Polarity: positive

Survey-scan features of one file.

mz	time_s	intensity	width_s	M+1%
452.195	461	5.6e1	3	-
598.285	461	5.2e1	4	-
267.104	461	5.1e1	4	-
749.248	462	7.7e1	2	-
480.211	462	6.6e1	3	-
273.073	462	6.1e1	6	-
121.105	462	5.4e1	4	-
105.076	462	5.2e1	3	-
599.286	462	3.4e1	4	-
107.092	462	2.3e1	3	-
762.245	462	2.1e1	2	-
310.078	462	4.4e1	4	-
123.083	462	2.3e1	3	-
100.514	464	1.5e1	9	-
158.001	464	2.6e1	3	-
186.956	467	4.9e1	9	-
111.988	469	2.1e1	5	-
171.992	470	1.5e1	3	-
128.955	471	5.7e1	70	7
853.125	471	1.6e1	3	-
130.970	471	5.8e1	26	15
158.003	471	3.7e1	26	-
115.966	472	1.6e1	6	-
100.513	474	2.1e1	33	-
524.233	474	3.5e1	5	-
141.963	475	4.9e1	25	-
110.023	475	2.4e1	13	-
680.215	475	4.5e1	6	-
487.241	476	3.1e1	3	-
283.231	476	6.7e1	5	-
505.251	476	5.9e1	6	-
608.272	476	5.2e1	5	-
1222.445	477	2.0e1	3	70
145.939	477	1.5e1	5	-
513.253	477	6.0e1	4	-
566.262	478	3.1e1	5	-
485.256	478	2.8e1	6	-
583.274	478	2.0e1	3	-
547.253	478	5.7e1	5	-
636.188	478	5.1e1	4	-
